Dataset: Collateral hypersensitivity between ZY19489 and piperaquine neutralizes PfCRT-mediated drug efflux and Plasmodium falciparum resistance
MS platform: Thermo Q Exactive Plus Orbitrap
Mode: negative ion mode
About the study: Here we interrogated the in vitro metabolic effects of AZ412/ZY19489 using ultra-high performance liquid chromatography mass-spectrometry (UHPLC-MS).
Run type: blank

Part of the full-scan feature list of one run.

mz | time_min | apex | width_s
157.087 | 1.61 | 1.2e6 | 392
308.208 | 1.61 | 6.4e5 | 243
195.087 | 1.64 | 6.4e5 | 4
163.061 | 1.65 | 8.4e5 | 6
223.082 | 1.65 | 7.5e5 | 5
87.045 | 1.67 | 4.8e6 | 4
87.045 | 1.71 | 4.5e6 | 5
87.045 | 1.86 | 4.5e6 | 4
87.045 | 1.90 | 4.5e6 | 7
87.045 | 2.06 | 4.3e6 | 4
87.045 | 2.10 | 4.4e6 | 8
87.045 | 2.28 | 4.6e6 | 7
87.045 | 2.32 | 4.0e6 | 3
87.045 | 2.35 | 4.3e6 | 4
87.045 | 2.39 | 4.1e6 | 3
87.045 | 2.45 | 4.4e6 | 4
87.045 | 2.49 | 3.9e6 | 4
159.103 | 2.63 | 1.5e6 | 28
87.045 | 2.67 | 4.6e6 | 3
87.045 | 2.71 | 4.2e6 | 3
87.045 | 2.80 | 3.9e6 | 3
87.045 | 2.89 | 4.4e6 | 8
87.045 | 3.00 | 4.3e6 | 8
87.045 | 3.23 | 2.9e6 | 3
87.045 | 3.30 | 3.5e6 | 3
87.045 | 3.34 | 3.9e6 | 5
87.045 | 3.47 | 4.0e6 | 8
87.045 | 3.50 | 3.5e6 | 3
87.045 | 3.64 | 3.7e6 | 3
87.045 | 3.71 | 4.0e6 | 8
87.045 | 3.82 | 3.9e6 | 10
87.045 | 3.92 | 3.3e6 | 3
87.045 | 4.05 | 3.4e6 | 4
87.045 | 4.08 | 3.8e6 | 4
87.045 | 4.23 | 3.8e6 | 8
137.041 | 4.25 | 1.0e6 | 10
87.045 | 4.26 | 4.0e6 | 10
87.045 | 4.52 | 3.0e6 | 3
87.045 | 4.67 | 3.4e6 | 8
87.045 | 4.93 | 4.0e6 | 15
87.045 | 4.98 | 3.5e6 | 5
87.045 | 6.05 | 3.1e6 | 3
87.045 | 6.08 | 3.3e6 | 5
87.045 | 6.19 | 3.4e6 | 13
87.045 | 6.35 | 2.8e6 | 3
87.045 | 6.54 | 2.7e6 | 4
87.045 | 6.58 | 2.5e6 | 3
141.017 | 6.79 | 1.2e6 | 7
141.017 | 6.83 | 1.2e6 | 5
87.045 | 7.00 | 2.0e6 | 3
141.017 | 7.03 | 1.5e6 | 10
141.017 | 7.05 | 1.4e6 | 3
141.017 | 7.14 | 1.5e6 | 6
141.017 | 7.32 | 2.0e6 | 3
141.017 | 7.36 | 2.0e6 | 7
217.003 | 7.42 | 9.1e5 | 43
172.098 | 7.44 | 2.1e6 | 5
232.119 | 7.44 | 1.2e6 | 5
87.045 | 7.52 | 2.2e6 | 6
89.024 | 7.55 | 1.6e6 | 5
141.017 | 7.59 | 2.5e6 | 13
89.024 | 7.59 | 1.6e6 | 3
87.045 | 7.63 | 2.1e6 | 7
89.024 | 7.63 | 1.6e6 | 3
141.017 | 7.64 | 2.5e6 | 4
87.045 | 7.69 | 2.1e6 | 2
155.011 | 7.71 | 5.7e5 | 49
87.045 | 7.72 | 1.9e6 | 3
89.024 | 7.77 | 1.5e6 | 8
141.017 | 7.81 | 2.6e6 | 3
89.024 | 7.81 | 2.2e6 | 3
87.045 | 7.82 | 2.2e6 | 11
103.040 | 7.82 | 7.1e5 | 23
135.027 | 7.88 | 5.4e5 | 7
89.024 | 7.90 | 4.4e6 | 8
87.045 | 7.91 | 2.1e6 | 3
141.017 | 7.94 | 2.9e6 | 6
199.038 | 7.96 | 1.5e6 | 6
128.035 | 8.00 | 6.1e5 | 6
87.045 | 8.08 | 2.6e6 | 19
89.024 | 8.08 | 1.6e6 | 17
103.040 | 8.08 | 9.1e5 | 96
141.017 | 8.37 | 3.2e6 | 23
153.016 | 8.37 | 7.3e5 | 110
121.029 | 8.38 | 7.3e5 | 554
87.045 | 8.39 | 2.6e6 | 9
141.017 | 8.43 | 3.5e6 | 8
159.103 | 8.43 | 1.6e6 | 399
87.045 | 8.48 | 2.7e6 | 6
89.024 | 8.49 | 1.3e6 | 3
89.024 | 8.54 | 1.3e6 | 3
141.017 | 8.85 | 3.2e6 | 30
87.045 | 8.94 | 3.1e6 | 20
87.045 | 8.97 | 2.8e6 | 3
89.024 | 9.09 | 9.2e5 | 3
141.017 | 9.13 | 3.1e6 | 17
141.017 | 9.29 | 2.6e6 | 4
141.017 | 9.44 | 2.8e6 | 11
87.045 | 9.45 | 3.2e6 | 31
89.024 | 9.45 | 7.9e5 | 6
141.017 | 9.71 | 1.2e6 | 3
141.017 | 10.03 | 1.4e6 | 5
218.140 | 10.20 | 5.7e5 | 22
141.017 | 10.30 | 1.4e6 | 12
159.103 | 10.30 | 9.3e5 | 33
214.182 | 10.30 | 6.7e5 | 26
141.017 | 10.32 | 1.3e6 | 3
141.017 | 10.38 | 1.3e6 | 3
141.017 | 10.46 | 1.2e6 | 4
159.103 | 10.63 | 9.3e5 | 26
218.140 | 10.63 | 6.4e5 | 53
157.087 | 10.63 | 5.6e5 | 24
214.182 | 10.73 | 9.6e5 | 27
217.003 | 10.78 | 5.4e5 | 14
141.017 | 10.84 | 1.6e6 | 5
159.103 | 10.85 | 9.3e5 | 8
155.072 | 10.87 | 7.4e5 | 34
157.087 | 10.87 | 5.7e5 | 18
214.182 | 10.88 | 1.1e6 | 8
217.003 | 10.91 | 5.3e5 | 15
214.181 | 11.02 | 1.2e6 | 9
141.017 | 11.05 | 1.7e6 | 5
141.017 | 11.19 | 1.8e6 | 3
141.017 | 11.32 | 1.4e6 | 5
157.087 | 11.45 | 6.3e5 | 39
141.017 | 11.50 | 1.8e6 | 8
172.098 | 11.72 | 5.6e5 | 31
141.017 | 11.75 | 1.6e6 | 3
218.140 | 11.79 | 9.2e5 | 61
157.087 | 11.79 | 6.3e5 | 12
172.098 | 11.90 | 7.0e5 | 11
141.017 | 11.97 | 1.8e6 | 13
173.082 | 11.97 | 6.4e5 | 35
173.082 | 12.08 | 7.2e5 | 5
172.098 | 12.10 | 7.5e5 | 12
157.087 | 12.13 | 5.9e5 | 14
157.087 | 12.19 | 6.0e5 | 4
233.103 | 12.20 | 2.3e6 | 39
218.140 | 12.20 | 8.6e5 | 4
173.082 | 12.20 | 8.3e5 | 7
172.098 | 12.20 | 7.9e5 | 6
219.087 | 12.20 | 5.4e5 | 71
141.017 | 12.23 | 1.6e6 | 3
173.082 | 12.24 | 8.4e5 | 3
117.019 | 12.26 | 9.3e5 | 6
141.017 | 12.32 | 2.2e6 | 4
159.103 | 12.33 | 1.0e6 | 92
155.072 | 12.33 | 8.7e5 | 92
157.087 | 12.33 | 6.2e5 | 12
141.017 | 12.39 | 2.2e6 | 8
217.003 | 12.39 | 1.3e6 | 8
232.119 | 12.39 | 5.8e5 | 169
218.140 | 12.40 | 9.9e5 | 12
172.098 | 12.40 | 9.3e5 | 12
217.003 | 12.44 | 1.2e6 | 4
172.098 | 12.45 | 9.6e5 | 4
157.087 | 12.45 | 6.1e5 | 4
141.017 | 12.51 | 1.8e6 | 6
172.098 | 12.51 | 1.0e6 | 3
218.140 | 12.53 | 1.1e6 | 70
157.087 | 12.53 | 6.3e5 | 5
141.017 | 12.60 | 1.7e6 | 5
141.017 | 12.63 | 1.7e6 | 7
141.056 | 12.63 | 8.2e5 | 45
155.072 | 12.68 | 8.2e5 | 16
217.003 | 12.68 | 7.7e5 | 3
217.003 | 12.73 | 7.6e5 | 16
172.098 | 12.76 | 1.2e6 | 25
155.071 | 12.77 | 9.3e5 | 54
157.087 | 12.77 | 7.1e5 | 23
141.017 | 12.88 | 1.6e6 | 3
141.017 | 12.91 | 1.7e6 | 5
159.103 | 12.91 | 1.1e6 | 70
191.093 | 12.94 | 1.0e6 | 4
141.017 | 12.99 | 1.7e6 | 4
141.017 | 13.01 | 1.7e6 | 4
157.087 | 13.01 | 7.1e5 | 38
141.017 | 13.05 | 1.7e6 | 7
131.035 | 13.05 | 6.2e5 | 7
191.093 | 13.13 | 2.6e6 | 16
141.017 | 13.24 | 1.8e6 | 9
145.051 | 13.44 | 6.2e5 | 7
141.017 | 13.49 | 2.0e6 | 9
145.087 | 13.55 | 6.7e5 | 36
217.003 | 13.56 | 7.9e5 | 13
174.957 | 13.63 | 6.6e5 | 6
129.019 | 13.71 | 1.6e6 | 7
143.071 | 13.76 | 1.0e6 | 12
159.103 | 13.76 | 9.9e5 | 17
218.140 | 13.76 | 9.0e5 | 17
157.087 | 13.76 | 7.0e5 | 17
191.093 | 13.78 | 6.2e6 | 9
174.957 | 13.78 | 1.1e6 | 9
161.082 | 13.82 | 7.1e5 | 11
141.017 | 13.84 | 1.8e6 | 4
174.957 | 13.84 | 1.7e6 | 4
173.082 | 13.85 | 9.9e5 | 9
145.051 | 13.85 | 8.7e5 | 3
217.003 | 13.85 | 6.8e5 | 3
174.957 | 13.89 | 2.3e6 | 3
141.017 | 13.90 | 1.7e6 | 9
155.071 | 13.93 | 1.6e6 | 22
174.957 | 14.00 | 2.8e7 | 2
156.946 | 14.02 | 6.9e6 | 4
191.093 | 14.05 | 1.1e6 | 2
350.921 | 14.06 | 5.4e7 | 8
526.885 | 14.06 | 2.4e7 | 7
702.849 | 14.06 | 6.2e6 | 6
358.907 | 14.06 | 2.5e6 | 6
200.953 | 14.06 | 1.9e6 | 8
143.071 | 14.06 | 1.3e6 | 13
175.960 | 14.06 | 1.3e6 | 10
138.971 | 14.06 | 9.2e5 | 4
534.870 | 14.06 | 8.5e5 | 7
214.969 | 14.06 | 5.7e5 | 5
199.957 | 14.06 | 5.4e5 | 6
174.952 | 14.07 | 7.0e5 | 2
357.910 | 14.07 | 6.7e5 | 6
156.946 | 14.08 | 1.5e7 | 8
174.960 | 14.08 | 5.4e5 | 8
176.961 | 14.09 | 1.4e6 | 5
550.843 | 14.09 | 1.2e6 | 6
878.814 | 14.09 | 9.8e5 | 6
527.888 | 14.09 | 8.6e5 | 7
528.889 | 14.09 | 8.3e5 | 7
790.831 | 14.09 | 7.3e5 | 6
156.946 | 14.10 | 1.2e7 | 2
374.879 | 14.10 | 2.3e6 | 7
726.807 | 14.10 | 6.7e5 | 6
214.969 | 14.11 | 5.5e5 | 4
191.092 | 14.12 | 1.0e6 | 6
548.867 | 14.13 | 5.4e5 | 20
403.832 | 14.16 | 6.2e5 | 24
214.181 | 14.17 | 1.1e6 | 9
191.093 | 14.20 | 9.7e5 | 4
201.077 | 14.20 | 7.5e5 | 2
201.077 | 14.21 | 1.7e6 | 2
214.181 | 14.23 | 1.4e6 | 9
157.087 | 14.23 | 1.2e6 | 57
173.082 | 14.23 | 7.3e5 | 10
372.903 | 14.24 | 6.0e5 | 39
156.946 | 14.25 | 4.8e6 | 3
155.071 | 14.25 | 2.2e6 | 12
272.924 | 14.25 | 1.5e6 | 3
194.927 | 14.25 | 9.0e5 | 2
196.939 | 14.25 | 6.6e5 | 57
156.946 | 14.26 | 4.4e6 | 3
156.946 | 14.28 | 4.5e6 | 4
155.071 | 14.29 | 5.0e6 | 2
272.924 | 14.29 | 3.4e6 | 2
159.103 | 14.29 | 8.9e5 | 13
173.082 | 14.30 | 1.6e6 | 5
218.140 | 14.30 | 8.5e5 | 10
194.927 | 14.31 | 3.3e6 | 4
115.040 | 14.31 | 1.4e6 | 8
272.924 | 14.32 | 3.6e6 | 4
448.888 | 14.32 | 7.7e5 | 7
191.093 | 14.34 | 7.8e5 | 3
155.071 | 14.35 | 1.0e7 | 4
191.093 | 14.38 | 1.1e6 | 10
111.082 | 14.39 | 2.9e6 | 12
155.071 | 14.41 | 1.3e7 | 10
156.075 | 14.41 | 1.2e6 | 12
131.071 | 14.41 | 8.3e5 | 7
165.019 | 14.42 | 1.4e6 | 2
173.082 | 14.44 | 1.4e6 | 4
165.019 | 14.46 | 3.0e6 | 4
175.097 | 14.46 | 7.4e5 | 2
189.077 | 14.48 | 5.6e5 | 8
175.097 | 14.49 | 2.6e6 | 2
173.082 | 14.50 | 2.4e6 | 7
171.067 | 14.50 | 7.1e5 | 7
175.097 | 14.53 | 4.4e6 | 2
145.087 | 14.56 | 2.5e6 | 3
141.017 | 14.57 | 1.1e6 | 23
174.957 | 14.58 | 1.6e7 | 7
191.093 | 14.58 | 5.6e5 | 36
159.103 | 14.59 | 9.2e5 | 24
156.946 | 14.60 | 1.6e6 | 4
145.087 | 14.61 | 5.1e6 | 4
143.035 | 14.61 | 2.3e6 | 2
145.087 | 14.63 | 5.3e6 | 5
155.071 | 14.64 | 7.0e6 | 11
286.239 | 14.64 | 5.7e5 | 10
143.035 | 14.66 | 1.8e7 | 7
156.946 | 14.66 | 1.4e6 | 7
144.038 | 14.68 | 1.3e6 | 7
173.082 | 14.69 | 1.1e6 | 5
268.119 | 14.77 | 1.6e6 | 3
155.071 | 14.79 | 4.2e6 | 4
268.119 | 14.80 | 1.7e6 | 4
211.098 | 14.80 | 6.6e5 | 8
141.017 | 14.83 | 1.3e6 | 55
198.077 | 14.85 | 9.4e5 | 2
159.103 | 14.86 | 9.4e5 | 8
232.155 | 14.86 | 7.5e5 | 19
143.035 | 14.88 | 3.4e6 | 10
173.082 | 14.90 | 9.7e5 | 3
155.071 | 14.91 | 4.0e6 | 7
357.156 | 14.93 | 5.2e6 | 6
297.135 | 14.93 | 3.0e6 | 6
173.082 | 14.93 | 9.1e5 | 12
343.140 | 14.93 | 5.6e5 | 6
159.103 | 14.95 | 1.1e6 | 3
217.072 | 14.97 | 5.6e5 | 7
174.957 | 15.00 | 8.1e6 | 3
155.071 | 15.00 | 3.2e6 | 3
174.957 | 15.03 | 7.9e6 | 14
159.103 | 15.04 | 1.3e6 | 5
156.946 | 15.05 | 9.1e5 | 3
159.103 | 15.08 | 4.8e6 | 2
157.087 | 15.09 | 3.5e6 | 3
343.140 | 15.09 | 7.9e5 | 5
357.156 | 15.10 | 7.8e6 | 6
297.135 | 15.10 | 4.1e6 | 6
159.103 | 15.14 | 3.4e7 | 3
203.110 | 15.14 | 1.6e6 | 4
286.239 | 15.14 | 5.6e5 | 9
155.072 | 15.15 | 4.0e6 | 9
265.127 | 15.16 | 6.5e5 | 8
159.102 | 15.17 | 3.8e7 | 5
160.106 | 15.17 | 3.4e6 | 7
327.199 | 15.17 | 8.4e5 | 5
273.113 | 15.17 | 7.5e5 | 7
205.105 | 15.17 | 6.8e5 | 8
319.213 | 15.17 | 6.2e5 | 5
155.072 | 15.19 | 7.6e6 | 2
157.087 | 15.20 | 1.6e7 | 5
388.271 | 15.20 | 7.2e5 | 8
157.087 | 15.22 | 1.5e7 | 3
155.072 | 15.22 | 8.2e6 | 6
288.182 | 15.23 | 4.3e6 | 13
156.103 | 15.27 | 1.4e6 | 15
165.019 | 15.28 | 2.0e6 | 5
274.166 | 15.28 | 6.9e5 | 16
121.030 | 15.28 | 5.4e5 | 10
187.098 | 15.29 | 1.3e6 | 8
156.946 | 15.32 | 1.1e6 | 26
231.087 | 15.32 | 8.6e5 | 5
455.229 | 15.32 | 5.8e5 | 6
297.134 | 15.33 | 1.6e7 | 6
174.957 | 15.33 | 8.5e6 | 8
343.140 | 15.33 | 3.8e6 | 6
457.245 | 15.33 | 8.7e5 | 6
357.156 | 15.34 | 4.5e7 | 6
145.087 | 15.34 | 1.1e7 | 4
333.111 | 15.34 | 1.4e6 | 6
144.067 | 15.34 | 1.7e6 | 2
443.229 | 15.34 | 9.8e5 | 5
442.209 | 15.36 | 1.1e6 | 5
145.087 | 15.38 | 9.4e6 | 7
174.957 | 15.39 | 7.3e6 | 6
144.067 | 15.39 | 3.3e6 | 5
225.113 | 15.39 | 2.1e6 | 4
175.097 | 15.43 | 8.3e5 | 2
170.082 | 15.46 | 3.0e6 | 2
226.145 | 15.48 | 5.5e5 | 83
175.097 | 15.49 | 4.2e6 | 4
217.072 | 15.50 | 6.0e5 | 4
333.111 | 15.55 | 5.7e5 | 9
343.140 | 15.56 | 1.4e6 | 10
297.134 | 15.59 | 1.6e7 | 10
357.156 | 15.59 | 9.5e6 | 10
505.989 | 15.78 | 1.5e6 | 7
286.239 | 15.98 | 1.2e6 | 8
301.250 | 16.06 | 1.0e6 | 10
297.135 | 16.18 | 3.6e6 | 7
357.156 | 16.18 | 3.0e6 | 7
319.213 | 16.60 | 7.2e5 | 6
286.239 | 16.64 | 1.0e6 | 9
406.282 | 16.71 | 9.4e5 | 9
357.313 | 16.86 | 5.6e5 | 24
318.154 | 17.03 | 7.7e5 | 9
300.255 | 17.24 | 7.5e6 | 3
286.239 | 17.26 | 1.7e6 | 9
406.279 | 17.26 | 1.6e6 | 8
405.283 | 17.26 | 7.9e5 | 8
300.254 | 17.29 | 9.7e6 | 7
288.182 | 17.39 | 5.8e6 | 8
274.166 | 17.39 | 6.0e5 | 9
310.239 | 17.40 | 6.5e5 | 8
270.244 | 17.44 | 3.3e6 | 14
284.223 | 17.47 | 7.2e5 | 9
284.187 | 17.49 | 8.2e5 | 7
272.187 | 17.54 | 1.8e6 | 8
399.324 | 17.64 | 1.5e6 | 9
353.282 | 17.74 | 1.2e6 | 6
274.203 | 17.81 | 9.5e5 | 9
270.244 | 17.82 | 3.3e6 | 7
275.026 | 17.88 | 7.2e6 | 6
254.140 | 17.89 | 1.1e7 | 5
530.174 | 17.89 | 5.7e5 | 4
469.292 | 17.91 | 3.3e6 | 5
308.148 | 17.91 | 9.8e5 | 9
284.187 | 17.91 | 9.4e5 | 6
455.313 | 17.91 | 8.2e5 | 8
453.298 | 17.92 | 2.6e7 | 5
332.170 | 17.92 | 6.4e6 | 9
331.174 | 17.92 | 3.1e6 | 9
475.279 | 17.92 | 2.3e6 | 5
